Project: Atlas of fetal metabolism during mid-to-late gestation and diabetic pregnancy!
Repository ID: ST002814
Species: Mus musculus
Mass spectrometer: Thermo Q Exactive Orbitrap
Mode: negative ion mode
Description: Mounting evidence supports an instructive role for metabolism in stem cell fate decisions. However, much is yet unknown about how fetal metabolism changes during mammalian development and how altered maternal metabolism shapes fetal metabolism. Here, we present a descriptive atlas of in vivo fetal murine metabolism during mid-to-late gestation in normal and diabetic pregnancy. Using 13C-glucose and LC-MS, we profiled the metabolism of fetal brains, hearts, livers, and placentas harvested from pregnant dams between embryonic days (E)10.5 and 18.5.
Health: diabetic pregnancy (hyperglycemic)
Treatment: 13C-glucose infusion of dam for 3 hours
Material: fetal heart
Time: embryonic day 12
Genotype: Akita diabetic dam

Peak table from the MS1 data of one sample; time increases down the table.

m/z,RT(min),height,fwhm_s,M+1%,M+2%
166.0283,1.22,3.1e4,64,-,-
165.9958,1.22,1.4e4,58,-,-
422.0066,1.22,8.6e3,20,-,-
773.5291,1.38,2.0e5,11,-,-
182.9365,1.43,1.5e5,29,-,-
421.2703,1.48,2.0e5,28,-,-
353.2136,1.48,2.0e5,8,-,-
365.2347,1.48,1.9e5,17,-,-
77.4765,1.48,1.8e5,20,-,-
896.5924,1.48,1.7e5,25,-,-
77.5891,1.48,1.6e5,14,-,-
441.2508,1.52,2.0e5,14,-,-
250.1441,1.52,1.6e5,16,-,-
251.1999,1.57,2.0e5,19,-,-
299.0244,1.57,1.7e5,28,-,-
355.2831,1.57,1.6e5,19,-,-
375.3097,1.57,1.6e5,25,-,-
417.3203,1.57,1.6e5,28,-,-
447.0621,1.57,1.5e5,25,-,-
279.1616,1.57,1.5e5,19,-,-
307.2741,1.61,2.0e5,25,-,-
281.2124,1.61,1.9e5,22,-,-
297.1688,1.61,1.9e5,17,-,-
341.2421,1.66,1.9e5,17,-,-
311.1849,1.66,1.9e5,14,-,-
298.2739,1.66,1.7e5,11,-,-
97.0277,1.66,1.6e5,28,-,-
119.0484,1.66,1.5e5,19,-,-
70.3163,1.66,1.0e5,22,-,-
299.2210,1.71,1.9e5,22,-,-
421.1534,1.71,1.7e5,28,-,-
323.2683,1.71,1.7e5,19,-,-
599.3170,1.71,1.7e5,19,-,-
308.2580,1.71,1.6e5,14,-,-
149.0226,1.71,1.5e5,17,-,-
91.2420,1.71,1.5e5,28,-,-
215.1635,1.75,1.9e5,19,-,-
257.1379,1.75,1.6e5,28,-,-
478.2911,1.75,1.5e5,17,-,-
358.1851,1.75,1.5e5,14,-,-
153.0903,1.75,1.3e5,14,-,-
182.9349,1.75,1.3e5,28,-,-
528.3065,1.75,1.2e5,17,-,-
210.1483,1.75,1.2e5,14,-,-
184.1326,1.80,1.8e5,17,-,-
267.1131,1.80,1.6e5,22,-,-
369.3100,1.80,1.2e5,19,-,-
460.3256,1.80,1.2e5,14,-,-
280.2233,1.85,1.6e5,22,-,-
179.0333,1.85,1.1e5,26,-,-
127.0383,1.85,9.9e4,23,-,-
145.1215,1.89,1.6e5,11,-,-
156.1012,1.89,1.4e5,25,-,-
259.1172,1.89,1.0e5,14,-,-
149.0590,1.94,1.9e5,8,-,-
194.9870,1.94,1.8e5,8,-,-
139.0747,1.94,1.6e5,17,-,-
175.0957,1.94,1.6e5,11,-,-
213.0754,1.94,1.5e5,14,-,-
267.0863,1.94,1.4e5,11,-,-
197.0802,1.94,1.4e5,11,-,-
227.0910,1.94,1.2e5,20,-,-
215.1273,1.98,2.0e5,23,-,-
233.1017,1.98,2.0e5,9,-,-
226.1071,1.98,1.5e5,9,-,-
146.0229,1.98,1.5e5,18,-,-
172.0961,1.98,1.4e5,9,-,-
201.0752,1.98,1.4e5,27,-,-
243.1223,1.98,1.3e5,14,-,-
308.1155,1.98,1.1e5,9,-,-
215.0909,1.98,1.1e5,30,-,-
188.0912,2.03,1.6e5,40,-,-
171.0104,2.03,1.1e5,15,-,-
184.0597,2.03,8.6e4,43,-,-
172.9897,2.08,2.0e5,16,-,-
144.0436,2.08,1.3e5,25,-,-
164.9533,2.08,3.4e4,13,-,-
204.0319,2.13,1.1e5,38,-,-
189.0290,2.13,6.8e4,44,-,-
310.1282,2.13,5.2e4,16,-,-
243.0858,2.13,4.3e4,41,-,-
182.9540,2.19,1.3e5,43,-,-
103.0748,2.19,1.3e5,19,-,-
242.0058,2.19,1.0e5,19,-,-
206.0208,2.19,9.7e4,22,-,-
170.0806,2.19,9.1e4,34,-,-
214.9864,2.19,8.9e4,19,-,-
74.9891,2.19,4.6e4,28,-,-
92.0199,2.19,4.4e4,13,-,-
209.0441,2.24,4.3e4,28,-,-
232.1174,2.29,5.7e4,50,-,-
93.0329,2.35,1.9e5,44,-,-
221.0804,2.35,1.1e5,38,-,-
118.0392,2.35,1.0e5,25,-,-
99.0070,2.35,9.9e4,41,-,-
133.0505,2.35,9.7e4,87,-,-
280.2120,2.35,9.2e4,16,-,-
120.0198,2.35,9.2e4,22,-,-
231.1335,2.35,6.9e4,50,-,-
139.0054,2.35,5.7e4,69,-,-
296.0806,2.35,5.2e4,37,-,-
184.9317,2.35,4.4e4,59,-,-
176.0370,2.39,1.6e5,44,-,-
131.0330,2.39,7.3e4,66,-,-
280.3178,2.39,6.1e4,22,-,-
255.2787,2.39,5.0e4,16,-,-
111.0437,2.39,5.0e4,50,-,-
91.2421,2.39,4.5e4,22,-,-
283.2124,2.39,4.4e4,25,-,-
234.0428,2.39,3.7e4,38,-,-
250.1436,2.39,3.7e4,136,-,-
241.0812,2.45,1.1e5,28,-,-
108.0200,2.45,8.2e4,41,-,-
255.2579,2.45,4.5e4,25,-,-
277.0580,2.45,4.4e4,19,-,-
116.9266,2.50,1.7e5,25,-,-
242.9812,2.50,1.5e5,37,-,-
137.9388,2.50,5.7e4,245,-,-
119.0233,2.50,5.1e4,41,-,-
156.1011,2.55,5.2e4,44,-,-
381.2010,2.55,4.9e4,149,-,-
156.9946,2.55,4.5e4,19,-,-
182.8958,2.55,4.5e4,38,-,-
217.0702,2.55,3.9e4,31,-,-
76.0297,2.55,3.8e4,28,-,-
235.1173,2.55,3.0e4,37,-,-
237.0900,2.60,9.7e4,211,-,-
206.1380,2.60,7.9e4,41,-,-
147.0645,2.60,7.8e4,50,-,-
253.0849,2.60,5.4e4,248,-,-
213.0764,2.60,3.8e4,240,-,-
167.0521,2.60,3.6e4,94,-,-
121.0739,2.66,5.2e4,31,-,-
173.0437,2.66,4.7e4,89,-,-
163.0131,2.66,4.4e4,22,-,-
280.2095,2.66,3.9e4,16,-,-
283.2102,2.66,2.7e4,35,-,-
187.1150,2.66,2.7e4,25,-,-
182.9544,2.71,1.3e5,69,-,-
187.1069,2.71,6.2e4,60,-,-
361.0441,2.71,5.6e4,56,-,-
184.9871,2.71,3.7e4,47,-,-
219.0860,2.71,3.5e4,44,-,-
121.0006,2.71,3.1e4,19,-,-
211.0362,2.71,2.5e4,34,-,-
186.0751,2.71,2.5e4,41,-,-
182.9906,2.76,1.1e5,87,-,-
151.0052,2.76,9.4e4,31,-,-
377.1401,2.76,8.8e4,137,-,-
137.0338,2.76,7.2e4,53,-,-
151.0495,2.76,7.1e4,25,-,-
167.0460,2.76,4.8e4,47,-,-
166.0127,2.76,4.2e4,19,-,-
116.9578,2.76,4.2e4,233,-,-
312.0095,2.76,4.1e4,85,-,-
191.0907,2.76,4.0e4,50,-,-
178.0247,2.76,2.7e4,35,-,-
267.1444,2.76,2.1e4,35,-,-
217.1178,2.81,9.6e4,41,-,-
136.0136,2.81,7.4e4,25,-,-
192.0318,2.81,6.3e4,38,-,-
177.0211,2.81,6.1e4,25,-,-
182.9957,2.81,5.3e4,73,-,-
122.0228,2.81,4.7e4,38,-,-
290.0278,2.81,4.2e4,121,-,-
130.9293,2.81,4.1e4,73,-,-
113.0338,2.81,3.1e4,32,-,-
210.0426,2.81,2.4e4,25,-,-
280.2133,2.81,2.3e4,28,-,-
239.0908,2.81,2.1e4,22,-,-
80.0101,2.81,2.0e4,224,-,-
171.0645,2.87,1.6e5,28,-,-
199.0594,2.87,1.4e5,19,-,-
155.0696,2.87,1.2e5,19,-,-
183.0283,2.87,1.1e5,15,-,-
154.0618,2.87,7.9e4,12,-,-
168.0646,2.87,4.9e4,50,-,-
153.0304,2.87,4.0e4,25,-,-
201.0862,2.87,3.8e4,35,-,-
166.9556,2.87,3.8e4,105,-,-
243.1337,2.87,2.9e4,44,-,-
217.0022,2.92,1.9e5,41,-,-
119.0698,2.92,1.5e5,25,-,-
151.0148,2.92,5.3e4,41,-,-
215.0456,2.92,5.1e4,143,-,-
185.0437,2.92,3.5e4,54,-,-
869.5680,2.92,3.2e4,22,-,-
298.1548,2.92,2.0e4,16,-,-
279.2315,2.92,1.9e4,28,-,-
218.9993,2.97,7.1e4,35,-,-
182.9281,2.97,5.6e4,47,-,-
325.1055,2.97,4.1e4,47,-,-
197.9615,2.97,3.9e4,22,-,-
255.2176,2.97,3.2e4,16,-,-
255.0867,2.97,2.8e4,53,-,-
198.0393,2.97,2.3e4,41,-,-
164.0335,2.97,1.9e4,19,-,-
136.9974,3.02,9.8e4,16,-,-
184.9663,3.02,8.9e4,280,-,-
213.0105,3.02,8.3e4,47,24,-
